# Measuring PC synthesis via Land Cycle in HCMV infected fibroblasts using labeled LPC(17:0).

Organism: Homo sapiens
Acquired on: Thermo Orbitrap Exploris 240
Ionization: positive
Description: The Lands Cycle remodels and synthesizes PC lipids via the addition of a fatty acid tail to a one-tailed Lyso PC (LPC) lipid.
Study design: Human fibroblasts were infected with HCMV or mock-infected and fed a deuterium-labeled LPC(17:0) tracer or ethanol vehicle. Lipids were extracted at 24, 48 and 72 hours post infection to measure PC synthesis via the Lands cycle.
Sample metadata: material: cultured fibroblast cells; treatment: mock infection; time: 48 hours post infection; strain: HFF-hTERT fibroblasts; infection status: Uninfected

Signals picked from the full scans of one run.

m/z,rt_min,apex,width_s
773.6528,7.80,6.4e5,7
641.5461,7.80,3.2e5,5
718.5424,7.80,2.9e5,3
808.5207,7.80,1.7e5,4
1194.8179,7.81,5.1e5,4
725.5844,7.81,2.0e5,7
850.5564,7.81,2.0e5,4
479.3194,7.81,1.7e5,7
742.5360,7.83,3.7e5,5
254.2843,7.83,2.2e5,2
575.4638,7.83,1.9e5,4
836.5430,7.83,1.4e5,6
807.6332,7.84,5.4e5,6
772.5230,7.84,3.1e5,7
890.5860,7.84,2.3e5,5
681.6683,7.84,2.1e5,4
807.5696,7.84,1.7e5,8
793.5969,7.84,1.6e5,3
804.5781,7.84,1.6e5,7
802.1148,7.84,1.3e5,4
655.6711,7.85,6.2e5,4
812.5462,7.85,4.2e5,13
536.5397,7.85,3.6e5,4
836.6708,7.85,2.8e5,12
580.5471,7.85,2.6e5,3
570.5093,7.85,2.3e5,6
788.6627,7.85,2.1e5,5
937.5856,7.85,1.4e5,4
1110.7868,7.87,5.7e5,6
1132.7693,7.87,5.4e5,4
664.6094,7.87,2.9e5,4
857.6028,7.87,1.1e5,4
419.2622,7.88,1.8e5,14
654.6031,7.88,1.5e5,4
822.6565,7.88,1.5e5,7
1182.7832,7.88,1.5e5,5
690.5433,7.89,2.9e5,6
572.4365,7.89,1.4e5,5
1159.9289,7.90,5.5e5,4
796.5230,7.90,3.5e5,10
1154.9743,7.90,2.4e5,2
852.5708,7.90,1.9e5,10
569.4775,7.91,5.4e5,4
835.6677,7.91,5.0e5,9
743.5765,7.91,2.9e5,6
531.4447,7.91,2.6e5,36
668.5824,7.91,2.3e5,6
692.5589,7.91,1.7e5,4
1522.1154,7.91,1.5e5,4
560.4789,7.91,1.2e5,12
642.5310,7.91,1.0e5,2
1498.1194,7.92,3.6e5,4
818.6017,7.92,2.3e5,11
1536.1085,7.92,1.9e5,2
464.2641,7.92,1.8e5,5
341.2688,7.92,1.4e5,7
338.3418,7.93,5.7e5,857
968.7012,7.93,5.4e5,4
1538.1118,7.93,4.9e5,3
600.5194,7.93,4.9e5,10
814.5334,7.93,4.0e5,7
1153.8300,7.93,3.6e5,4
1356.9104,7.93,3.2e5,4
623.5829,7.93,2.8e5,4
747.6322,7.93,2.4e5,4
858.5218,7.93,2.1e5,7
871.6895,7.93,1.6e5,3
831.6948,7.93,1.5e5,12
816.5747,7.93,1.3e5,11
588.5323,7.94,5.3e5,5
1514.1142,7.94,4.3e5,4
860.6143,7.94,3.2e5,6
784.5235,7.94,2.7e5,6
821.6241,7.94,2.7e5,7
693.6680,7.94,2.4e5,4
705.5899,7.94,1.8e5,6
667.6714,7.95,5.1e5,4
847.6895,7.95,4.3e5,5
848.6145,7.95,2.0e5,17
852.5042,7.95,2.0e5,3
843.6632,7.96,4.0e5,11
763.5447,7.96,3.9e5,12
801.5631,7.96,3.5e5,4
818.5667,7.97,4.9e5,7
596.5246,7.97,3.0e5,7
559.5124,7.97,2.7e5,3
785.6249,7.97,2.7e5,17
844.6061,7.97,2.6e5,15
888.6479,7.97,2.6e5,9
822.6303,7.97,2.2e5,6
1387.8706,7.97,2.2e5,5
855.6626,7.97,2.1e5,6
680.6190,7.97,2.0e5,6
843.5950,7.97,1.5e5,15
819.6055,7.97,1.4e5,9
521.3666,7.97,9.1e4,13
558.5092,7.98,4.5e5,4
642.6021,7.98,4.1e5,4
763.7291,7.98,3.6e5,4
736.6120,7.98,1.7e5,9
380.3526,7.98,1.5e5,5
1148.8016,7.99,5.1e5,4
563.4645,7.99,4.6e5,5
1170.7849,7.99,4.6e5,4
719.5414,7.99,1.1e5,14
760.5245,8.00,2.8e5,6
781.5755,8.00,1.6e5,10
784.6663,8.00,1.6e5,5
800.1076,8.00,1.5e5,4
624.6401,8.01,5.7e5,5
523.4720,8.01,4.5e5,6
895.5767,8.01,3.0e5,9
601.4809,8.01,2.2e5,6
868.5567,8.01,2.2e5,9
545.5010,8.01,1.4e5,4
884.6189,8.01,8.2e4,6
869.5602,8.02,1.9e5,6
817.5519,8.02,1.5e5,5
572.4365,8.02,1.4e5,9
806.6033,8.02,1.1e5,4
946.5732,8.03,1.6e5,7
832.6976,8.03,8.0e4,4
809.6495,8.04,5.3e5,9
811.1002,8.04,2.0e5,9
940.5567,8.04,1.0e5,6
901.6394,8.04,9.6e4,6
537.1659,8.04,9.2e4,44
705.5895,8.04,6.3e4,2
816.5479,8.05,2.6e5,6
828.5489,8.05,1.7e5,4
796.6630,8.06,3.9e5,4
759.6368,8.06,1.1e5,4
845.6103,8.06,1.0e5,5
816.1250,8.06,8.1e4,4
616.5332,8.07,4.5e5,3
532.4387,8.07,3.8e5,4
515.4128,8.07,3.4e5,4
634.5408,8.07,2.5e5,6
718.6350,8.07,2.1e5,6
889.6406,8.07,1.9e5,9
572.4884,8.07,1.5e5,18
872.5689,8.07,1.3e5,9
617.5133,8.07,1.2e5,5
574.5559,8.07,1.2e5,6
484.3842,8.07,1.1e5,8
762.2198,8.07,9.1e4,7
536.4001,8.07,8.3e4,12
517.4459,8.07,6.9e4,4
784.6210,8.08,5.2e5,17
1124.8029,8.08,4.0e5,4
1146.7851,8.08,3.7e5,5
883.6184,8.08,1.6e5,10
429.0885,8.08,9.0e4,4
833.5841,8.08,7.3e4,6
549.4875,8.09,5.6e5,6
837.6179,8.09,5.5e5,11
798.5395,8.09,3.3e5,10
590.5484,8.09,2.1e5,4
876.6475,8.09,1.5e5,9
639.4959,8.09,1.5e5,6
311.2582,8.09,1.2e5,3
712.6255,8.09,1.2e5,4
700.6356,8.09,9.9e4,11
490.2281,8.09,9.9e4,36
881.6788,8.09,9.5e4,6
921.5909,8.09,9.5e4,4
274.2740,8.09,9.4e4,11
626.5720,8.09,8.8e4,4
766.6554,8.10,3.4e5,4
764.5541,8.10,1.6e5,4
654.6033,8.10,1.2e5,6
866.5878,8.10,8.7e4,10
704.5204,8.10,7.3e4,11
504.3117,8.10,6.2e4,6
704.5576,8.11,2.4e5,6
669.6870,8.11,2.0e5,3
859.6666,8.11,1.3e5,9
890.6430,8.11,1.0e5,7
832.5831,8.11,9.1e4,6
763.5315,8.11,6.3e4,5
268.2998,8.12,1.9e5,4
646.6130,8.12,1.1e5,3
1172.7997,8.13,2.7e5,5
726.5411,8.13,1.2e5,6
996.7320,8.13,9.5e4,4
618.5822,8.13,9.1e4,3
503.3559,8.13,6.8e4,4
904.6007,8.14,2.1e5,8
982.7161,8.14,1.5e5,4
792.5912,8.14,9.8e4,11
469.2196,8.14,8.0e4,16
546.3594,8.14,7.6e4,3
782.6510,8.15,6.4e5,8
864.6476,8.15,6.0e5,13
838.6864,8.15,5.9e5,9
853.6507,8.15,4.6e5,13
563.4284,8.15,4.1e5,60
1150.8179,8.15,3.9e5,4
757.5924,8.15,3.1e5,5
1153.8296,8.15,3.1e5,4
706.5740,8.15,1.9e5,3
960.7343,8.15,1.6e5,4
1220.7541,8.15,1.0e5,3
975.7543,8.15,7.6e4,3
562.5559,8.17,3.2e5,3
1202.7922,8.17,2.7e5,3
580.5669,8.17,1.7e5,3
823.6389,8.17,1.6e5,13
810.6348,8.17,1.5e5,5
858.6829,8.17,1.3e5,6
824.5533,8.17,1.3e5,8
792.5649,8.17,1.1e5,9
772.6664,8.17,1.1e5,4
1226.7726,8.17,1.0e5,2
838.5591,8.17,9.4e4,14
804.5486,8.17,9.3e4,3
441.2979,8.17,7.6e4,8
341.2686,8.17,7.6e4,4
409.1623,8.18,9.4e4,4
866.5254,8.18,8.8e4,6
622.5399,8.18,5.9e4,4
850.5553,8.18,5.7e4,6
874.6308,8.19,8.8e4,7
371.1014,8.19,6.5e4,9
682.6823,8.20,6.0e5,4
581.5612,8.20,5.8e5,5
1162.8187,8.20,5.1e5,6
615.4961,8.20,4.6e5,9
1184.8002,8.20,4.1e5,4
809.6729,8.20,1.9e5,6
668.6668,8.20,1.4e5,4
1348.8866,8.20,1.1e5,3
288.9219,8.20,1.1e5,11
1070.7575,8.20,8.2e4,3
986.7500,8.20,7.5e4,3
355.0699,8.20,6.9e4,5
660.5926,8.21,5.4e5,5
607.3902,8.21,5.0e5,4
701.4097,8.21,3.8e5,5
575.5033,8.21,2.9e5,9
762.5593,8.21,2.6e5,3
694.4967,8.21,1.7e5,5
1428.0244,8.21,1.5e5,3
803.5769,8.21,1.5e5,11
753.4241,8.21,1.4e5,4
613.1824,8.21,1.1e5,32
488.3010,8.21,8.1e4,12
299.0617,8.21,7.6e4,4
593.5978,8.22,3.4e5,5
774.5394,8.22,3.1e5,6
577.4804,8.22,2.4e5,5
572.5250,8.22,2.0e5,4
736.5073,8.22,1.9e5,4
797.6515,8.22,1.3e5,5
1061.6249,8.22,1.1e5,4
560.4794,8.22,1.0e5,35
885.7868,8.22,9.7e4,4
517.4463,8.22,8.3e4,13
221.1173,8.22,8.0e4,9
424.2177,8.22,7.1e4,5
489.4152,8.22,7.1e4,13
366.3731,8.22,6.1e4,12
842.5257,8.22,5.9e4,4
798.6813,8.23,3.6e5,5
847.6659,8.23,2.3e5,9
616.4994,8.23,2.3e5,8
821.6721,8.23,1.6e5,4
587.5485,8.23,1.4e5,3
339.2894,8.23,9.8e4,9
868.6083,8.23,9.5e4,4
484.3845,8.23,8.4e4,3
611.5441,8.24,3.9e5,7
776.6710,8.24,3.8e5,7
537.4874,8.24,2.2e5,6
661.5964,8.24,2.0e5,6
656.6186,8.24,1.9e5,6
857.6789,8.24,1.8e5,11
771.6361,8.24,1.3e5,4
694.7194,8.24,1.1e5,3
869.6064,8.24,9.2e4,8
737.5863,8.24,7.7e4,7
652.6713,8.25,2.8e5,3
846.6833,8.25,1.9e5,13
775.5421,8.25,1.4e5,5
420.3191,8.25,1.1e5,10
761.7125,8.25,1.1e5,5
886.7901,8.25,8.3e4,4
492.4270,8.25,6.2e4,5
786.6358,8.26,2.8e5,7
822.6359,8.26,2.2e5,6
877.6393,8.26,1.9e5,6
550.3526,8.26,1.3e5,21
278.2454,8.26,1.1e5,8
548.3584,8.26,5.9e4,9
820.5830,8.27,6.1e5,6
624.2363,8.27,4.2e5,6
891.6533,8.27,3.1e5,7
842.5634,8.27,1.3e5,7
680.6192,8.27,1.3e5,9
885.6361,8.27,1.2e5,6
464.3734,8.27,6.8e4,6
845.6072,8.27,6.5e4,5
845.6796,8.28,2.1e5,14
765.6435,8.28,6.8e4,10
824.6171,8.29,4.8e5,13
911.8031,8.29,4.1e5,4
792.6721,8.29,3.0e5,4
890.6643,8.29,2.4e5,12
893.6254,8.29,1.8e5,11
863.6344,8.29,1.2e5,16
871.6208,8.29,8.3e4,8
531.2720,8.29,5.7e4,6
785.6517,8.29,5.7e4,6
1138.8193,8.30,4.2e5,4
830.6517,8.30,3.1e5,13
1160.8004,8.30,2.9e5,5
203.0811,8.30,2.8e5,4
965.6247,8.30,1.8e5,8
898.6403,8.30,1.6e5,8
867.1516,8.30,1.1e5,5
521.3667,8.30,1.1e5,7
816.5752,8.30,1.0e5,12
503.3560,8.30,8.9e4,4
425.1740,8.30,6.2e4,5
830.1683,8.31,1.8e5,6
1033.6116,8.31,1.1e5,13
203.0854,8.31,9.5e4,4
569.3669,8.31,7.2e4,9
790.5720,8.32,5.6e5,3
778.5731,8.32,4.1e5,7
836.1685,8.32,3.8e5,5
851.6379,8.32,2.8e5,9
920.6443,8.32,2.2e5,9
823.1607,8.32,1.9e5,4
426.3195,8.32,1.7e5,8
603.5716,8.32,1.6e5,6
687.6661,8.32,1.5e5,6
325.2737,8.32,1.5e5,3
563.5032,8.33,3.9e5,6
897.6354,8.33,2.3e5,11
582.5817,8.33,2.1e5,4
608.5274,8.33,1.9e5,4
668.6184,8.33,1.3e5,8
692.6414,8.33,9.9e4,3
1039.6278,8.33,9.7e4,7
744.6505,8.33,7.5e4,4
1186.8154,8.34,1.1e5,3
660.5562,8.34,1.1e5,6
1164.8344,8.34,9.9e4,4
846.5945,8.34,9.0e4,4
971.6417,8.35,2.0e5,12
626.5868,8.35,1.1e5,9
777.5481,8.35,8.3e4,19
1150.8184,8.36,2.6e5,4
878.6648,8.36,2.3e5,10
795.6100,8.36,1.3e5,12
644.5970,8.36,1.2e5,10
640.5873,8.36,7.5e4,4
363.1568,8.36,6.0e4,5
377.1959,8.36,5.9e4,7
796.5848,8.37,2.9e5,8
720.6504,8.37,2.5e5,6
632.5979,8.37,1.7e5,4
1172.7996,8.37,1.5e5,3
776.6441,8.37,1.3e5,8
424.2176,8.37,8.6e4,8
536.4003,8.37,6.6e4,69
786.6819,8.38,4.4e5,4
636.5567,8.39,3.6e5,6
641.5119,8.39,2.4e5,6
596.5973,8.39,1.7e5,4
809.6713,8.39,1.7e5,4
852.7003,8.39,7.5e4,13
846.6254,8.39,7.5e4,17
440.3582,8.39,7.4e4,6
576.5715,8.41,5.4e5,4
635.4650,8.41,4.4e5,4
790.5595,8.41,4.1e5,19
641.5464,8.41,4.0e5,5
693.5643,8.41,3.7e5,4
594.5821,8.41,3.2e5,4
636.5921,8.41,3.0e5,4
597.5089,8.41,2.6e5,4
601.5205,8.41,2.4e5,6
772.7022,8.41,2.1e5,4
688.6084,8.41,2.1e5,4
696.6141,8.41,2.1e5,4
1215.9920,8.41,2.0e5,3
824.6504,8.41,2.0e5,8
687.4781,8.41,1.7e5,3
653.5712,8.41,1.3e5,4
654.5766,8.41,9.8e4,4
737.7133,8.41,9.3e4,5
796.6673,8.41,9.1e4,9
873.6406,8.41,7.3e4,8
396.3321,8.41,5.9e4,18
674.5050,8.41,5.8e4,6
744.5903,8.42,4.9e5,8
766.5737,8.42,1.9e5,7
616.5637,8.42,1.7e5,5
